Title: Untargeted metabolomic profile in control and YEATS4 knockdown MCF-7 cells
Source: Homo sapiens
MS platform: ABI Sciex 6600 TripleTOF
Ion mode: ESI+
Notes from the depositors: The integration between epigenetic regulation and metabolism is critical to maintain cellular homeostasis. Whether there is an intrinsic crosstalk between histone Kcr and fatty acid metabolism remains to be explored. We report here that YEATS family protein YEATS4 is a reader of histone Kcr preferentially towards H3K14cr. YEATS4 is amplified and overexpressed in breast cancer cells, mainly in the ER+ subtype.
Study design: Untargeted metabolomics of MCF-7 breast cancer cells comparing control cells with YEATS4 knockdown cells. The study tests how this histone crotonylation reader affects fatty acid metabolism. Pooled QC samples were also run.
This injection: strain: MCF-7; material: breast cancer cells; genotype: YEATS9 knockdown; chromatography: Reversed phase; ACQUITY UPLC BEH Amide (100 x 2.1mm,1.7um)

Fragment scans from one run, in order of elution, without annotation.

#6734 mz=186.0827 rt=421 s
44.052 (25), 53.042 (25), 55.057 (25), 59.007 (25), 60.083 (50), 68.051 (25), 69.034 (50), 72.045 (50), 80.055 (25), 81.035 (50), 82.069 (25), 83.003 (25), 84.047 (50), 86.107 (25), 96.048 (75), 97.033 (50), 98.063 (100), 100.993 (50), 103.003 (25), 108.045 (25), 109.026 (25), 116.073 (25), 123.069 (50), 124.915 (21), 126.060 (50), 127.008 (50), 130.896 (21), 131.010 (21), 135.966 (21), 136.951 (21), 138.073 (25), 139.095 (21), 140.848 (21), 144.073 (75), 145.020 (25), 168.050 (25)

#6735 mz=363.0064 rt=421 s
70.066 (10), 84.084 (7), 112.043 (13), 113.024 (7), 115.089 (7), 136.066 (100), 136.934 (13), 148.070 (10), 176.069 (7), 177.077 (10), 185.103 (7), 190.084 (10), 191.076 (10), 192.056 (7), 218.073 (10), 219.110 (7), 227.122 (10), 229.096 (7), 230.082 (17), 241.135 (7), 247.105 (31), 248.085 (17), 248.966 (7), 259.149 (7), 262.165 (10), 346.071 (10)

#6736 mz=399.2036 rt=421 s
70.067 (38), 71.087 (19), 97.029 (29), 100.077 (38), 102.055 (38), 122.075 (19), 125.164 (10), 126.055 (19), 127.067 (10), 129.103 (10), 136.067 (100), 136.936 (19), 138.023 (10), 145.035 (10), 148.034 (10), 152.052 (10), 160.071 (10), 163.045 (10), 167.112 (10), 169.109 (10), 175.119 (10), 187.081 (19), 189.067 (10), 195.089 (10), 199.126 (10), 205.105 (10), 210.821 (10), 213.124 (10), 214.059 (10), 215.148 (10), 227.120 (19), 229.083 (10), 247.103 (19), 250.103 (79), 302.151 (53), 346.068 (19)

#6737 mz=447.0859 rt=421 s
97.030 (5), 112.053 (100), 324.073 (5)

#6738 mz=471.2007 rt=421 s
70.068 (5), 84.047 (14), 97.031 (14), 101.076 (10), 102.061 (10), 111.046 (10), 112.053 (75), 126.060 (14), 130.055 (31), 144.072 (5), 145.062 (5), 146.089 (14), 147.080 (100), 152.061 (10), 172.066 (14), 180.058 (10), 189.094 (24), 208.065 (31), 209.098 (10), 211.106 (10), 225.093 (47), 227.118 (10), 231.113 (10), 237.097 (14), 238.085 (14), 255.102 (10), 256.097 (10), 257.094 (10), 270.062 (10), 273.119 (24), 291.130 (36), 309.146 (10), 324.084 (14), 387.136 (10), 399.134 (10), 435.181 (14)

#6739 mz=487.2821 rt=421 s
70.067 (2), 212.147 (2), 226.130 (1), 229.136 (1), 237.147 (2), 243.052 (1), 294.162 (1), 326.199 (4), 363.185 (1), 381.197 (1), 383.228 (1), 398.228 (2), 399.210 (1), 416.244 (8), 452.235 (1), 457.263 (1), 469.263 (1), 470.250 (4), 487.285 (100)

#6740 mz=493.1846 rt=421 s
305.097 (13), 416.236 (8), 449.185 (6), 487.282 (100)

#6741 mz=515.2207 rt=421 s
180.093 (100)

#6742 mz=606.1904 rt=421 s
97.011 (9), 138.060 (18), 164.070 (9), 169.105 (9), 179.058 (9), 180.095 (44), 181.096 (9), 184.066 (35), 186.081 (18), 192.080 (9), 202.084 (9), 204.094 (18), 205.087 (9), 216.102 (9), 282.118 (9), 298.150 (9), 301.106 (9), 312.068 (9), 313.107 (9), 326.042 (9), 332.110 (9), 333.091 (18), 344.037 (9), 346.055 (9), 348.079 (9), 355.091 (18), 378.002 (9), 385.170 (9), 401.840 (9), 403.205 (83), 443.000 (18), 459.062 (18), 477.144 (100), 544.106 (18), 588.106 (81), 589.098 (18)

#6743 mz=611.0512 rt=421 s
132.996 (6), 147.073 (6), 206.097 (6), 221.084 (6), 222.095 (6), 227.133 (6), 231.064 (6), 243.741 (6), 245.055 (6), 267.006 (6), 269.003 (6), 281.071 (6), 282.061 (6), 299.044 (6), 311.775 (6), 334.917 (6), 336.947 (6), 355.083 (18), 356.077 (24), 369.031 (12), 372.117 (6), 403.210 (6), 415.035 (6), 416.049 (6), 421.110 (6), 428.060 (6), 435.251 (6), 448.995 (100), 477.080 (6), 482.139 (6), 490.084 (6), 503.065 (6), 505.043 (6), 531.137 (6), 559.756 (6), 606.118 (24)

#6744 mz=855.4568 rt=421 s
158.997 (3), 268.918 (3), 298.704 (3), 298.993 (3), 306.074 (3), 356.079 (7), 448.995 (3), 499.556 (7), 500.490 (3), 502.139 (3), 535.662 (3), 583.076 (3), 599.668 (3), 602.266 (3), 607.360 (3), 611.009 (3), 611.294 (7), 616.339 (3), 617.020 (3), 620.957 (3), 621.798 (3), 623.369 (3), 627.259 (3), 630.562 (3), 687.365 (3), 689.873 (3), 697.906 (3), 699.351 (3), 736.415 (7), 753.037 (3), 762.162 (3), 847.468 (3), 851.360 (3), 852.726 (3), 852.849 (3), 855.449 (100)

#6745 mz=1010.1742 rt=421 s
137.005 (11), 225.967 (11), 233.832 (11), 325.053 (11), 361.085 (11), 377.734 (11), 396.855 (11), 420.107 (11), 546.059 (11), 564.077 (100), 568.032 (11), 568.173 (11), 595.909 (11), 686.128 (78), 709.029 (11), 737.438 (9), 743.357 (9), 744.618 (9), 745.409 (9), 746.430 (9), 750.594 (11), 750.998 (9), 753.226 (9), 753.743 (9), 840.405 (11), 855.194 (11), 855.473 (55), 855.790 (22), 855.967 (11), 870.103 (33), 887.078 (11), 888.112 (22), 890.769 (11), 905.295 (11), 910.109 (11), 911.729 (11)

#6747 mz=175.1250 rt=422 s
60.060 (6), 70.068 (100), 71.051 (6), 84.083 (6)

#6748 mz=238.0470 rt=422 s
41.042 (9), 43.019 (9), 55.021 (17), 57.073 (9), 58.996 (26), 60.044 (17), 70.066 (35), 73.030 (26), 74.005 (17), 74.990 (26), 84.997 (9), 86.009 (43), 86.992 (17), 88.017 (9), 97.073 (9), 99.011 (17), 101.006 (9), 101.981 (9), 102.987 (100), 108.048 (9), 109.029 (9), 112.082 (9), 114.005 (26), 114.991 (9), 120.998 (93), 124.045 (9), 125.069 (17), 126.060 (26), 132.013 (49), 132.996 (17), 138.007 (17), 148.997 (17), 174.029 (26), 175.015 (17), 184.011 (57), 202.024 (17)

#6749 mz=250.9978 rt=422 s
59.048 (15), 69.035 (8), 84.050 (8), 98.067 (8), 114.057 (8), 130.060 (11), 142.055 (8), 152.076 (8), 158.958 (32), 170.082 (8), 196.964 (30), 216.118 (8), 223.988 (100), 251.002 (8)

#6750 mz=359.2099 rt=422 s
52.950 (20), 70.066 (80), 76.029 (20), 84.084 (60), 86.096 (20), 98.065 (20), 99.069 (20), 112.092 (20), 116.055 (20), 123.058 (20), 129.109 (60), 130.092 (20), 137.072 (20), 143.036 (40), 144.817 (20), 147.114 (40), 152.081 (20), 175.123 (40), 179.850 (20), 185.069 (20), 194.042 (20), 209.147 (20), 211.100 (20), 223.988 (20), 225.144 (20), 226.159 (60), 227.135 (20), 238.100 (20), 240.110 (20), 244.169 (100), 245.061 (20), 246.255 (20), 261.080 (20), 280.115 (20), 281.099 (20), 296.096 (20)

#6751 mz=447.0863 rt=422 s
112.053 (100)

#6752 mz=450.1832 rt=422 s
112.053 (100), 129.073 (4), 130.058 (4), 136.067 (8), 147.085 (13), 148.049 (11), 183.082 (4), 193.070 (4), 210.957 (4), 252.063 (4), 277.131 (4), 286.121 (4), 322.118 (8), 324.068 (6)

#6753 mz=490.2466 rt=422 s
70.067 (2), 74.061 (3), 115.091 (1), 184.080 (2), 185.080 (1), 201.096 (2), 223.128 (1), 231.102 (1), 241.137 (5), 264.054 (3), 265.053 (2), 273.122 (5), 297.171 (1), 298.170 (1), 322.161 (3), 329.202 (1), 357.197 (5), 360.082 (1), 361.083 (2), 374.183 (2), 375.209 (17), 411.176 (1), 428.217 (1), 446.233 (1), 455.192 (2), 472.239 (1), 488.744 (1), 490.246 (100)

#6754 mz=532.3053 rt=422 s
70.066 (5), 143.023 (18), 161.027 (5), 175.126 (2), 184.085 (2), 185.080 (5), 189.098 (2), 201.092 (5), 214.086 (2), 217.998 (2), 226.073 (2), 241.139 (5), 257.176 (2), 258.067 (2), 261.207 (2), 264.043 (5), 265.046 (5), 273.129 (5), 283.148 (5), 288.100 (2), 311.163 (2), 312.175 (2), 329.227 (5), 332.089 (2), 344.209 (2), 356.191 (2), 357.221 (2), 358.156 (2), 361.067 (2), 374.183 (5), 375.212 (12), 379.095 (2), 379.785 (2), 490.246 (58), 515.274 (7), 532.307 (100)

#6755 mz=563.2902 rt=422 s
61.002 (11), 88.884 (11), 126.054 (11), 130.055 (11), 144.073 (11), 147.083 (11), 163.065 (21), 168.070 (11), 184.074 (11), 186.083 (21), 204.094 (100), 205.095 (11), 222.105 (53), 238.050 (11), 247.089 (11), 248.120 (11), 259.108 (11), 287.185 (21), 296.009 (11), 305.192 (11), 314.967 (11), 316.126 (11), 318.945 (11), 356.018 (11), 359.128 (11), 360.135 (11), 366.145 (21), 371.147 (11), 386.260 (11), 401.229 (11), 431.212 (11), 434.243 (11), 436.046 (11), 438.397 (11), 528.236 (21), 532.317 (42)

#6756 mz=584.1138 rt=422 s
97.031 (100), 227.071 (5), 274.981 (12), 292.992 (12), 307.046 (11), 405.030 (59)

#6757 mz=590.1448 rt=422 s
70.063 (1), 97.030 (4), 233.057 (1), 251.068 (1), 274.988 (2), 278.080 (3), 289.036 (1), 292.985 (1), 296.962 (1), 299.039 (1), 307.036 (2), 317.038 (3), 328.073 (1), 329.033 (1), 340.047 (1), 362.055 (2), 405.024 (10), 427.002 (8), 428.005 (8), 443.079 (12), 461.094 (23), 497.106 (2), 515.114 (3), 528.149 (1), 533.115 (1), 545.110 (1), 554.124 (1), 555.107 (2), 572.126 (30), 573.135 (1), 584.193 (1), 590.146 (100)

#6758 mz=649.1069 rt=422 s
61.962 (10), 87.102 (10), 97.030 (42), 111.133 (10), 136.070 (10), 177.916 (10), 213.020 (31), 227.080 (10), 234.116 (10), 239.255 (10), 280.103 (10), 286.155 (10), 308.099 (10), 315.054 (21), 324.063 (10), 325.058 (42), 336.210 (10), 347.018 (10), 348.079 (21), 362.703 (10), 383.252 (10), 426.982 (10), 428.031 (10), 443.079 (31), 444.990 (10), 446.013 (10), 446.325 (10), 461.097 (52), 490.800 (10), 515.070 (10), 518.955 (10), 521.876 (10), 537.293 (10), 572.153 (42), 590.139 (100), 590.320 (21)

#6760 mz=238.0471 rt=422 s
55.020 (12), 57.072 (12), 59.049 (36), 70.030 (12), 70.958 (12), 73.033 (24), 74.010 (24), 74.991 (24), 76.021 (12), 82.030 (12), 84.047 (12), 86.014 (24), 86.993 (36), 88.033 (12), 96.025 (12), 97.008 (12), 100.032 (12), 101.027 (24), 102.985 (100), 105.003 (36), 106.051 (24), 112.024 (12), 113.009 (12), 114.005 (24), 121.001 (48), 122.034 (24), 125.079 (24), 126.060 (48), 128.023 (24), 132.016 (48), 133.001 (24), 138.002 (24), 148.993 (36), 156.016 (36), 174.029 (24), 184.013 (36)

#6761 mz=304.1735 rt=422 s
60.061 (13), 70.069 (32), 81.044 (13), 84.046 (46), 91.057 (13), 95.060 (13), 101.021 (13), 102.059 (19), 105.003 (13), 110.063 (13), 112.097 (13), 113.057 (13), 115.091 (25), 116.077 (25), 123.061 (32), 127.086 (6), 128.062 (6), 129.071 (13), 130.055 (13), 131.049 (6), 142.051 (13), 154.072 (13), 156.071 (19), 158.095 (19), 172.084 (13), 175.126 (100), 181.102 (13), 184.074 (19), 185.044 (13), 200.063 (13), 211.027 (13), 227.107 (25), 244.136 (13), 252.112 (13), 269.142 (13), 287.152 (13)

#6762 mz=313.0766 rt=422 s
56.044 (25), 70.066 (50), 84.047 (50), 86.062 (25), 91.057 (25), 94.031 (25), 95.060 (50), 99.024 (25), 113.064 (25), 115.086 (25), 129.071 (25), 136.056 (25), 136.934 (50), 138.104 (25), 149.027 (25), 152.159 (25), 156.038 (25), 163.092 (50), 175.123 (25), 179.122 (25), 180.033 (25), 182.085 (25), 184.074 (25), 191.088 (21), 193.043 (21), 194.146 (21), 196.923 (21), 197.057 (21), 198.046 (100), 204.042 (25), 210.980 (25), 229.209 (25), 239.242 (25), 247.799 (25), 268.190 (25), 296.103 (25)

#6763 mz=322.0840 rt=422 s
84.047 (6), 109.079 (9), 130.055 (9), 153.071 (13), 154.081 (5), 155.086 (90), 156.099 (9), 181.064 (100), 182.075 (10), 185.044 (5), 256.102 (14), 257.110 (6)

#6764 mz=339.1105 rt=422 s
109.082 (6), 131.049 (13), 153.073 (6), 154.078 (6), 155.087 (72), 156.092 (10), 181.066 (100), 182.073 (10), 256.102 (36)

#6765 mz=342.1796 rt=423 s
70.067 (16), 97.031 (100), 113.039 (13), 245.125 (9)

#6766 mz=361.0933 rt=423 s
53.042 (8), 70.069 (33), 71.075 (8), 76.012 (8), 86.100 (16), 97.031 (100), 113.037 (25), 122.061 (16), 123.064 (16), 128.048 (8), 129.105 (8), 136.069 (41), 137.077 (8), 151.048 (8), 152.035 (41), 167.048 (65), 172.101 (8), 176.227 (8), 177.070 (16), 178.038 (8), 191.047 (16), 195.085 (33), 209.118 (8), 217.065 (16), 221.065 (16), 241.089 (16), 245.129 (16), 251.080 (33), 252.107 (16), 254.140 (16), 269.142 (16), 278.082 (54), 279.069 (41), 296.101 (83), 298.138 (16), 316.058 (16)

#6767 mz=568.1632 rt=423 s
177.038 (85), 211.076 (5), 231.051 (31), 235.028 (5), 243.050 (25), 245.068 (12), 271.029 (10), 306.084 (19), 318.070 (6), 346.066 (7), 421.101 (100), 475.111 (26), 550.152 (49)

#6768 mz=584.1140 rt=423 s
97.031 (100), 177.038 (11), 231.051 (4), 274.988 (10), 292.994 (11), 306.089 (4), 307.044 (9), 405.021 (50), 421.107 (12), 475.117 (8), 550.145 (11), 568.210 (5)

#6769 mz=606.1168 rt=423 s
97.034 (21), 131.031 (3), 136.075 (3), 136.906 (3), 138.058 (6), 144.011 (3), 169.047 (3), 172.143 (3), 180.092 (3), 194.987 (3), 202.074 (6), 204.104 (3), 205.095 (3), 209.067 (3), 235.104 (3), 239.027 (3), 244.101 (3), 266.059 (3), 267.043 (3), 274.976 (9), 289.029 (3), 292.994 (9), 298.148 (3), 300.163 (3), 307.064 (6), 344.037 (6), 346.055 (6), 403.193 (18), 405.033 (15), 426.999 (6), 443.962 (6), 459.060 (6), 477.141 (12), 584.186 (15), 588.113 (31), 606.118 (100)

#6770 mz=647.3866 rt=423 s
42.072 (6), 129.106 (17), 140.953 (6), 142.029 (6), 185.141 (6), 192.795 (6), 202.058 (6), 213.782 (6), 238.994 (6), 244.175 (11), 272.159 (6), 273.245 (6), 281.033 (6), 286.343 (11), 322.080 (6), 323.095 (17), 324.058 (6), 329.227 (17), 346.050 (11), 348.058 (6), 367.841 (6), 388.165 (6), 403.193 (6), 404.216 (6), 443.953 (6), 444.290 (79), 444.438 (6), 459.053 (6), 482.272 (6), 527.319 (6), 532.275 (6), 546.561 (6), 550.320 (6), 588.113 (23), 606.114 (23), 647.386 (100)

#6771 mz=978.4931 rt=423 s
85.108 (33), 171.208 (33), 178.960 (33), 182.166 (33), 267.813 (33), 282.794 (33), 348.082 (67), 351.322 (33), 421.514 (33), 427.851 (33), 444.287 (67), 463.270 (33), 468.451 (33), 550.881 (33), 612.953 (33), 614.586 (29), 615.562 (29), 627.499 (29), 629.112 (29), 630.096 (29), 630.512 (29), 632.532 (29), 636.472 (29), 638.360 (29), 640.770 (29), 647.404 (100), 648.252 (33), 650.228 (33), 759.019 (33), 768.523 (33), 768.632 (33), 774.104 (33), 823.688 (33), 846.332 (33), 859.717 (33), 975.514 (33)

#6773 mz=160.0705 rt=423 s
41.041 (21), 45.006 (21), 45.955 (21), 47.070 (21), 48.989 (21), 55.058 (25), 57.992 (25), 58.998 (25), 67.016 (25), 68.056 (50), 70.067 (75), 71.000 (25), 79.057 (50), 80.053 (25), 83.051 (25), 86.008 (50), 87.022 (25), 99.015 (25), 100.087 (25), 101.875 (21), 103.883 (21), 110.957 (21), 114.041 (100), 117.991 (21), 119.161 (25), 119.863 (21), 120.032 (21), 122.129 (21), 125.003 (21), 126.109 (21), 127.037 (21), 128.169 (21), 130.087 (21), 133.126 (21), 134.065 (21), 160.073 (25)

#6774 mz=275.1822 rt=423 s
83.063 (36), 84.082 (100), 96.044 (7), 101.075 (13), 102.058 (7), 128.088 (10), 129.108 (64), 130.089 (40), 139.087 (13), 142.050 (7), 147.116 (17), 157.101 (7), 167.124 (7), 222.132 (10), 239.159 (20), 240.149 (7), 241.132 (7), 243.052 (7), 257.171 (17), 258.155 (18)

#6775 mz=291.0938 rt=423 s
74.024 (12), 88.041 (100), 116.039 (11), 130.053 (14), 134.049 (15)

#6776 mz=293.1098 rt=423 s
60.046 (4), 74.064 (4), 86.062 (12), 88.041 (15), 102.059 (5), 114.057 (12), 132.071 (100), 160.064 (38)
